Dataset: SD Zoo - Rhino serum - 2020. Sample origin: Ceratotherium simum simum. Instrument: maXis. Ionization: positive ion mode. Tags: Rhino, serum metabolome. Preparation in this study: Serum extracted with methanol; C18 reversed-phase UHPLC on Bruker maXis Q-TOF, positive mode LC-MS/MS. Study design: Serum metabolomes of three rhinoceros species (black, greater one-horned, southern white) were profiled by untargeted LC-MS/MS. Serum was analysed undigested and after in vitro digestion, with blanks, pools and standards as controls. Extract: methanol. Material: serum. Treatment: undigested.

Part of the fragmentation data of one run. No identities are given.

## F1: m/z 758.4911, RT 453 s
mz,intensity
87.045,4
133.086,5
147.100,5
341.151,3
343.226,4
363.142,3
758.490,100

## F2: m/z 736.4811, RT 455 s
mz,intensity
101.062,5
103.074,3
237.113,5
343.223,3
435.168,2
707.456,4
718.777,3
732.797,3
733.133,11
733.468,19
733.786,6
734.131,3
736.478,100

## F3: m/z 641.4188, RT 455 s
mz,intensity
81.030,3
85.068,5
87.046,3
103.074,4
123.044,4
133.086,5
143.106,3
161.116,3
197.078,4
271.116,2
343.214,7
620.898,2
620.981,4
621.394,3
638.416,3
639.396,4
639.656,3
641.418,100

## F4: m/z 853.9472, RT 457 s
mz,intensity
123.041,6
133.087,7
209.079,3
237.108,3
851.552,5
853.950,100

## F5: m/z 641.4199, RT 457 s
mz,intensity
187.133,10
209.076,5
251.126,7
267.116,9
285.173,6
638.404,6
638.442,7
639.395,7
639.656,5
639.895,6
641.416,100

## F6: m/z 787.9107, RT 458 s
mz,intensity
89.060,3
133.085,5
137.058,2
141.096,2
147.046,2
163.076,2
166.091,2
177.109,2
193.085,2
207.099,2
237.107,2
374.304,4
437.214,2
439.227,2
787.904,100

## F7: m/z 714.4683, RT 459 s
mz,intensity
87.047,3
89.060,3
123.043,3
129.091,3
133.085,3
143.109,2
165.100,2
177.113,2
178.106,2
185.121,2
187.133,2
193.079,2
197.078,2
223.099,2
235.132,3
374.306,4
711.448,2
714.465,100

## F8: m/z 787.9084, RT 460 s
mz,intensity
89.062,2
101.061,1
129.093,1
133.087,4
137.057,1
147.102,1
177.111,2
189.091,1
237.104,2
287.154,1
689.441,1
768.499,1
785.905,1
786.387,1
787.907,100

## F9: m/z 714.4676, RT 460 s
mz,intensity
89.062,8
101.060,3
123.040,3
133.086,4
161.116,3
173.117,3
177.112,6
178.107,3
373.221,4
374.308,9
393.157,3
689.436,5
693.949,3
714.465,100

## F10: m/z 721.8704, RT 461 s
mz,intensity
85.065,1
87.047,1
89.061,3
119.054,2
123.043,2
133.089,3
134.094,1
143.106,1
144.079,1
147.046,2
163.076,2
177.111,3
207.107,1
251.129,1
374.306,5
718.458,1
719.127,2
721.868,100

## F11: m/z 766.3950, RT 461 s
mz,intensity
87.046,3
89.062,5
123.041,4
133.087,15
147.102,3
191.129,4
223.093,3
237.107,4
271.109,3
374.304,5
700.349,3
763.476,3
766.396,100

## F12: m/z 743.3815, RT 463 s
mz,intensity
89.058,3
123.041,3
133.087,4
144.077,3
147.048,3
187.136,3
209.076,2
214.136,3
369.198,2
385.199,3
395.164,2
722.793,3
743.381,100

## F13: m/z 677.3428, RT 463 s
mz,intensity
89.059,2
115.076,1
119.053,2
123.042,1
123.080,2
133.087,6
147.048,2
163.076,2
177.111,3
313.171,1
374.307,2
655.414,1
674.094,7
674.427,9
674.770,5
675.102,5
675.420,2
677.343,100

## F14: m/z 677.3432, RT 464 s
mz,intensity
89.062,2
103.076,2
119.053,2
133.086,2
137.057,1
147.047,2
223.097,1
299.063,1
323.147,1
374.306,2
647.411,1
674.101,6
674.435,12
674.766,6
675.101,3
675.434,3
675.783,1
677.342,100

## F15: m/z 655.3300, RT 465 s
mz,intensity
87.044,4
89.062,5
123.043,4
133.087,3
145.122,2
147.048,1
163.079,2
177.110,1
195.100,2
201.146,1
209.080,1
237.115,1
295.153,1
299.063,1
353.194,1
621.377,2
647.892,1
655.328,100

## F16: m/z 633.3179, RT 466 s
mz,intensity
89.062,2
101.059,3
115.075,2
133.084,3
143.105,3
145.120,1
147.052,2
147.105,1
172.106,2
177.114,3
181.084,2
207.105,2
319.117,1
630.070,3
630.414,3
630.740,4
631.070,1
633.314,100

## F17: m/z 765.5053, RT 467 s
mz,intensity
85.066,5
123.041,5
147.109,3
157.125,5
191.129,3
211.093,4
763.479,3
765.502,100

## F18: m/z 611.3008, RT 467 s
mz,intensity
87.046,2
89.061,4
123.041,4
123.086,3
133.087,3
143.107,2
181.084,3
195.103,2
237.115,2
295.165,2
309.167,2
323.144,2
341.160,2
354.273,2
381.190,2
611.302,100

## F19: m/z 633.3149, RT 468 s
mz,intensity
85.067,4
89.059,4
103.078,5
133.088,11
143.105,6
147.100,5
195.099,5
197.080,5
277.135,4
291.168,4
311.145,4
329.187,4
630.074,10
630.402,21
630.740,14
631.070,9
633.316,100

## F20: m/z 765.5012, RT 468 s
mz,intensity
103.076,4
133.088,9
157.123,3
177.112,7
191.128,3
762.485,4
765.504,100

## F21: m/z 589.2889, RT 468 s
mz,intensity
89.059,8
123.041,7
133.086,7
181.085,4
193.083,4
195.102,4
197.081,5
209.079,4
255.123,3
293.169,3
343.181,5
586.369,5
586.873,5
587.048,4
589.290,100

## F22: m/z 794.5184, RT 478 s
mz,intensity
133.089,5
143.109,6
185.116,8
197.080,5
209.083,8
453.458,7
790.831,13
791.168,11
791.509,16
792.181,8
794.521,100

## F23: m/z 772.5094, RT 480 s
mz,intensity
103.075,6
123.042,6
129.091,6
137.058,8
143.105,7
157.122,7
165.091,5
178.111,5
185.117,7
195.100,6
209.081,6
235.130,6
237.116,6
277.102,5
772.506,100

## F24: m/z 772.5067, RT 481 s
mz,intensity
89.059,6
133.085,4
137.059,5
147.100,5
185.118,5
193.083,4
197.081,3
275.124,4
339.139,4
393.184,3
397.181,4
769.507,4
772.506,100

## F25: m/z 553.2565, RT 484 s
mz,intensity
123.044,4
123.078,5
125.091,5
197.083,5
209.080,4
237.109,11
293.134,5
325.164,4
439.240,4
550.633,12
551.349,5
551.628,5
553.256,100

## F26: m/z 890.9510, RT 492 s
mz,intensity
89.058,4
133.086,7
166.090,3
890.955,100

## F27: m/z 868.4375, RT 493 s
mz,intensity
89.061,4
123.042,4
133.085,11
166.089,3
177.112,3
209.073,3
237.107,4
345.130,2
865.208,3
866.449,3
868.440,100

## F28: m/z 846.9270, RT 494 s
mz,intensity
89.062,2
119.047,2
133.084,3
193.083,2
385.177,2
425.211,2
844.186,2
844.555,2
844.748,2
845.196,2
846.926,100

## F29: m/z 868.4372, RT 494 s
mz,intensity
89.060,5
133.087,6
144.077,4
188.098,4
210.118,4
251.130,3
429.192,3
509.282,3
824.899,3
868.437,100

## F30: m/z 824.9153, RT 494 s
mz,intensity
89.060,6
133.087,3
163.077,2
443.218,2
823.398,2
824.912,100
